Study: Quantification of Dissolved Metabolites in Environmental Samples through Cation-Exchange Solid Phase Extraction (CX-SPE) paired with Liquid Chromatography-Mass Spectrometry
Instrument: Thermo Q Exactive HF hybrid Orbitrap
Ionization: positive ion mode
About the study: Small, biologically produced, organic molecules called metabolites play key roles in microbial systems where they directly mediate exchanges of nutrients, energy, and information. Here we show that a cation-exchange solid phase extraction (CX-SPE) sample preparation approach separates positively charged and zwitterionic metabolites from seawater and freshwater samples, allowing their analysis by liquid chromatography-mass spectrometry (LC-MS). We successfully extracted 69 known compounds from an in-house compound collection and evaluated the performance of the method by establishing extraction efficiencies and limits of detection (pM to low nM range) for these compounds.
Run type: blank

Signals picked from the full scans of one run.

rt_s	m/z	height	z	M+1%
462	132.056	1.8e4	-	-
462	157.133	1.7e4	-	-
462	297.160	1.7e4	-	-
463	543.155	5.1e4	-	-
463	176.139	3.6e4	-	-
463	273.147	3.5e4	-	-
463	235.107	2.9e4	-	-
463	84.045	2.7e4	-	-
463	113.060	2.5e4	-	-
463	185.128	2.1e4	-	-
464	641.146	6.2e4	-	-
464	437.611	3.5e4	-	-
464	382.201	3.2e4	-	-
464	397.398	2.5e4	-	-
464	245.113	2.2e4	-	-
464	235.913	2.0e4	-	-
464	284.160	1.6e4	-	-
465	126.078	3.4e4	-	-
465	315.158	3.3e4	-	-
465	128.071	2.2e4	-	-
465	243.134	2.0e4	-	-
465	196.027	2.0e4	-	-
465	190.108	6.1e4	-	-
465	139.988	2.8e4	-	-
465	259.996	2.3e4	-	-
465	245.095	2.3e4	-	-
467	590.064	2.1e4	-	-
467	154.086	2.1e4	-	-
467	85.040	2.1e4	-	-
467	506.039	1.9e4	-	-
467	211.867	1.6e4	-	-
467	226.108	2.2e4	-	-
467	331.201	2.0e4	-	-
467	452.322	1.8e4	-	-
468	153.074	2.3e4	-	-
468	90.055	2.2e4	-	-
469	91.042	1.8e4	-	-
469	84.081	1.8e4	-	-
469	138.969	1.8e4	-	-
469	220.133	1.6e4	-	-
469	108.081	1.5e4	-	-
470	144.077	4.9e4	-	-
470	121.029	2.3e4	-	-
470	231.051	2.0e4	-	-
470	217.107	2.0e4	-	-
470	185.129	1.6e4	-	-
470	140.107	1.6e4	-	-
470	170.129	1.5e4	-	-
471	143.154	3.0e4	-	-
471	141.113	2.9e4	-	-
471	208.133	2.3e4	-	-
471	232.137	2.1e4	-	-
471	268.154	1.8e4	-	-
471	218.211	1.6e4	-	-
471	198.112	1.4e4	-	-
472	394.233	2.4e4	-	-
472	166.059	2.4e4	-	-
472	229.199	2.3e4	-	-
472	313.143	1.9e4	-	-
472	207.124	1.7e4	-	-
472	141.102	1.6e4	-	-
473	354.336	1.5e4	-	-
474	155.054	4.1e4	-	-
474	178.058	2.6e4	-	-
474	154.097	2.3e4	-	-
474	88.022	2.1e4	-	-
474	349.994	2.1e4	-	-
474	272.152	2.0e4	-	-
474	150.091	1.9e4	-	-
474	103.956	1.9e4	-	-
474	434.039	1.8e4	-	-
474	394.189	1.7e4	-	-
475	179.118	1.8e4	-	-
475	182.081	1.7e4	-	-
476	456.156	2.1e4	-	-
476	174.112	1.6e4	-	-
476	410.374	1.5e4	-	-
476	168.065	1.3e4	-	-
477	109.101	2.1e4	-	-
477	178.986	2.0e4	-	-
477	164.118	1.4e4	-	-
478	178.108	2.9e4	-	-
478	580.190	2.7e4	2	104
478	453.190	2.5e4	-	-
478	108.056	1.7e4	-	-
478	114.055	1.7e4	-	-
478	156.991	1.4e4	-	-
479	170.081	2.5e4	-	-
479	227.175	2.2e4	-	-
479	126.055	1.9e4	-	-
479	463.136	1.7e4	-	-
480	136.021	5.4e4	-	-
480	141.034	2.6e4	-	-
480	112.062	2.3e4	-	-
480	353.207	2.2e4	-	-
480	115.050	1.8e4	-	-
480	295.058	1.8e4	-	-
480	421.173	1.6e4	-	-
480	406.056	1.6e4	-	-
480	104.107	1.5e4	-	-
481	227.273	2.1e4	-	-
481	184.108	2.0e4	-	-
481	512.503	1.5e4	-	-
481	717.127	1.4e4	-	-
481	156.102	1.3e4	-	-
482	179.064	2.1e4	-	-
482	117.103	2.0e4	-	-
482	85.040	1.6e4	-	-
482	284.160	1.5e4	-	-
482	135.044	2.1e4	-	-
482	91.042	2.1e4	-	-
482	392.672	1.9e4	-	-
483	244.118	1.8e4	-	-
483	245.150	1.6e4	-	-
483	122.060	1.6e4	-	-
483	212.322	1.2e4	-	-
484	136.021	5.1e4	-	-
484	108.081	1.5e4	-	-
485	100.051	2.2e4	-	-
485	298.176	2.2e4	-	-
485	561.082	2.2e4	-	-
485	658.249	2.1e4	-	-
485	161.096	2.0e4	-	-
485	218.936	1.7e4	-	-
485	351.991	1.6e4	-	-
486	430.022	2.0e4	-	-
486	154.086	1.5e4	-	-
487	227.270	2.4e4	-	-
487	429.198	2.2e4	-	-
487	188.128	1.8e4	-	-
487	82.053	1.5e4	-	-
487	153.066	1.5e4	-	-
488	340.619	3.3e4	-	-
488	335.158	2.2e4	-	-
488	88.022	2.0e4	-	-
488	152.071	1.9e4	-	-
488	166.086	1.7e4	-	-
488	222.113	1.6e4	-	-
488	131.126	1.5e4	-	-
488	422.203	1.3e4	-	-
490	169.097	2.1e4	-	-
490	285.181	1.9e4	-	-
490	175.098	1.9e4	-	-
490	371.229	1.3e4	-	-
491	110.080	1.8e4	-	-
491	243.134	1.7e4	-	-
491	120.081	1.7e4	-	-
491	89.060	1.6e4	-	-
492	369.102	2.8e4	-	-
492	714.211	2.2e4	-	-
492	232.137	2.2e4	-	-
492	104.107	2.2e4	-	-
492	86.097	1.6e4	-	-
492	115.050	1.5e4	-	-
493	121.040	2.3e4	-	-
493	336.147	2.1e4	-	-
493	163.087	1.8e4	-	-
493	403.234	1.5e4	-	-
493	176.139	1.5e4	-	-
494	216.066	2.9e4	-	-
494	140.054	2.3e4	-	-
494	102.055	2.0e4	-	-
495	448.164	2.9e4	-	-
495	312.041	1.7e4	-	-
495	150.091	1.5e4	-	-
495	140.107	1.5e4	-	-
496	430.022	2.3e4	-	-
496	150.112	2.1e4	-	-
496	88.022	1.9e4	-	-
496	82.049	1.5e4	-	-
497	134.071	1.8e4	-	-
497	312.144	1.9e4	-	-
497	176.092	1.7e4	-	-
497	421.173	1.7e4	-	-
497	202.108	1.5e4	-	-
497	178.986	1.4e4	-	-
498	138.055	7.1e4	-	-
498	154.050	2.6e4	-	-
498	97.065	1.9e4	-	-
498	108.081	1.9e4	-	-
498	158.096	1.7e4	-	-
498	227.175	1.5e4	-	-
499	257.165	1.9e4	-	-
499	67.030	1.7e4	-	-
499	132.066	1.6e4	-	-
500	497.118	4.3e4	-	-
500	547.073	4.2e4	-	-
500	526.097	2.2e4	-	-
500	422.203	2.0e4	-	-
500	173.071	1.9e4	-	-
500	128.071	1.8e4	-	-
500	126.086	1.8e4	-	-
500	185.129	1.7e4	-	-
500	352.260	1.6e4	-	-
501	337.983	4.3e4	-	-
501	335.986	3.8e4	-	-
501	124.898	3.3e4	-	-
501	217.089	1.8e4	-	-
502	549.071	4.5e4	-	-
502	126.895	3.3e4	-	-
502	251.223	3.0e4	-	-
502	82.053	1.5e4	-	-
502	525.101	1.5e4	-	-
502	366.211	1.4e4	-	-
503	136.022	5.6e4	-	-
503	496.119	3.1e4	-	-
503	602.662	2.5e4	-	-
503	189.020	2.5e4	-	-
503	220.133	2.3e4	-	-
503	429.198	2.1e4	-	-
503	336.148	2.1e4	-	-
503	492.237	2.0e4	-	-
503	590.064	1.9e4	-	-
503	331.202	1.8e4	-	-
503	496.220	1.8e4	-	-
503	136.076	1.7e4	-	-
503	202.180	1.5e4	-	-
503	614.249	1.4e4	-	-
504	524.216	4.6e4	-	-
504	166.086	2.2e4	-	-
504	261.121	2.1e4	-	-
504	372.961	1.7e4	-	-
504	184.170	1.7e4	-	-
504	156.991	1.7e4	-	-
504	208.170	1.6e4	-	-
504	215.088	1.6e4	-	-
504	167.093	1.6e4	-	-
504	180.113	1.6e4	-	-
504	140.034	1.5e4	-	-
504	162.113	1.4e4	-	-
504	250.941	1.3e4	-	-
505	233.915	2.1e4	-	-
505	399.347	2.0e4	-	-
505	198.149	1.9e4	-	-
505	141.102	1.5e4	-	-
505	170.093	1.4e4	-	-
506	371.229	1.9e4	-	-
506	108.056	1.8e4	-	-
506	115.050	1.7e4	-	-
506	146.081	1.6e4	-	-
506	316.188	1.4e4	-	-
507	285.181	2.0e4	-	-
507	272.152	2.0e4	-	-
507	680.479	1.7e4	-	-
507	154.086	1.6e4	-	-
507	121.076	1.4e4	-	-
508	227.267	2.1e4	-	-
508	84.081	2.0e4	-	-
508	153.102	1.9e4	-	-
508	233.112	1.5e4	-	-
508	86.097	1.5e4	-	-
509	226.108	1.9e4	-	-
510	340.123	6.5e4	-	-
510	153.027	2.5e4	-	-
510	131.045	2.0e4	-	-
510	140.057	2.0e4	-	-
510	319.055	1.9e4	-	-
510	580.189	1.6e4	-	-
510	159.031	1.3e4	-	-
511	136.021	5.0e4	-	-
511	148.097	3.1e4	-	-
511	93.034	2.0e4	-	-
511	394.233	1.7e4	-	-
511	110.080	1.5e4	-	-
511	258.243	1.3e4	-	-
512	439.211	3.9e4	-	-
512	714.211	2.5e4	-	-
512	135.044	2.1e4	-	-
512	164.107	2.1e4	-	-
512	421.173	1.9e4	-	-
512	84.058	1.4e4	-	-
512	438.179	1.8e4	-	-
512	616.264	1.8e4	-	-
512	268.155	1.6e4	-	-
512	532.439	1.6e4	-	-
512	161.092	1.5e4	-	-
513	222.113	3.4e4	-	-
513	100.040	1.7e4	-	-
513	331.201	1.5e4	-	-
513	198.112	1.2e4	-	-
514	410.375	1.5e4	-	-
515	397.398	2.3e4	-	-
515	448.193	1.9e4	-	-
515	185.165	1.5e4	-	-
515	82.053	1.5e4	-	-
515	185.129	1.4e4	-	-
516	474.646	3.6e4	-	-
516	133.063	3.4e4	-	-
516	302.305	2.6e4	-	-
516	158.118	1.8e4	-	-
516	498.148	1.6e4	-	-
516	132.056	1.3e4	-	-
517	188.128	1.9e4	-	-
517	232.137	1.8e4	-	-
517	67.030	1.7e4	-	-
518	237.076	3.1e4	-	-
518	298.176	1.9e4	-	-
518	153.074	1.6e4	-	-
518	525.106	1.6e4	-	-
519	496.221	1.5e4	-	-
520	120.056	5.0e4	-	-
520	126.078	3.0e4	-	-
520	148.112	2.6e4	-	-
520	106.066	1.9e4	-	-
520	147.055	1.7e4	-	-
520	150.128	1.3e4	-	-
521	252.138	3.5e4	-	-
521	152.057	3.0e4	-	-
521	70.041	2.2e4	-	-
521	98.097	2.1e4	-	-
521	561.082	2.1e4	-	-
521	109.102	2.0e4	-	-
521	180.109	2.0e4	-	-
521	121.076	1.9e4	-	-
521	115.051	1.7e4	-	-
521	179.118	1.6e4	-	-
521	194.129	1.6e4	-	-
521	245.150	1.5e4	-	-
521	403.594	1.5e4	-	-
521	175.098	1.4e4	-	-
521	247.165	1.4e4	-	-
522	141.066	2.5e4	-	-
522	351.991	2.4e4	-	-
522	427.155	2.3e4	-	-
522	315.301	2.3e4	-	-
522	134.071	2.2e4	-	-
522	226.211	2.0e4	-	-
522	141.113	2.0e4	-	-
522	122.060	1.9e4	-	-
522	316.188	1.8e4	-	-
522	350.612	1.8e4	-	-
522	523.231	1.7e4	-	-
523	120.081	2.5e4	-	-
523	84.081	2.4e4	-	-
524	137.107	1.9e4	-	-
524	153.102	1.9e4	-	-
524	412.992	1.6e4	-	-
525	126.078	3.7e4	-	-
525	456.156	3.0e4	-	-
525	313.143	2.8e4	-	-
525	98.060	2.1e4	-	-
525	140.143	1.6e4	-	-
525	211.169	1.5e4	-	-
525	563.079	1.5e4	-	-
526	177.036	5.5e4	-	-
526	407.050	2.3e4	-	-
526	133.063	2.2e4	-	-
526	285.182	1.9e4	-	-
526	86.097	1.8e4	-	-
526	108.045	1.8e4	-	-
527	136.022	5.9e4	-	-
527	135.044	2.3e4	-	-
527	150.091	2.0e4	-	-
527	144.081	2.0e4	-	-
527	236.149	2.0e4	-	-
527	184.170	1.8e4	-	-
527	140.071	1.7e4	-	-
527	164.107	1.7e4	-	-
527	167.154	1.6e4	-	-
527	136.971	2.5e4	-	-
527	430.022	2.4e4	-	-
527	429.198	2.4e4	-	-
527	138.969	2.2e4	-	-
527	100.040	2.0e4	-	-
527	180.113	1.7e4	-	-
528	106.053	5.3e4	-	-
528	212.900	3.7e4	-	-
528	492.237	2.2e4	-	-
528	369.599	2.2e4	-	-
528	217.089	2.1e4	-	-
528	153.077	2.0e4	-	-
528	217.107	1.9e4	-	-
528	184.108	1.8e4	-	-
528	411.261	1.6e4	-	-
529	112.062	4.2e4	-	-
529	167.093	2.2e4	-	-
529	233.112	1.6e4	-	-
529	233.915	1.4e4	-	-
529	319.055	1.4e4	-	-
529	104.107	1.4e4	-	-
529	159.030	1.4e4	-	-
530	193.002	2.2e4	-	-
530	372.961	2.0e4	-	-
530	88.022	1.9e4	-	-
530	76.076	1.9e4	-	-
530	82.053	1.8e4	-	-
530	185.129	1.6e4	-	-
530	189.074	1.6e4	-	-
531	189.020	2.0e4	-	-
531	97.065	1.9e4	-	-
531	68.050	1.8e4	-	-
531	198.149	1.8e4	-	-
531	382.201	1.5e4	-	-
532	109.102	2.0e4	-	-
532	158.096	1.7e4	-	-
533	181.033	4.4e4	-	-
533	336.147	2.2e4	-	-
533	664.099	2.0e4	-	-
533	169.097	1.9e4	-	-
533	156.102	1.8e4	-	-
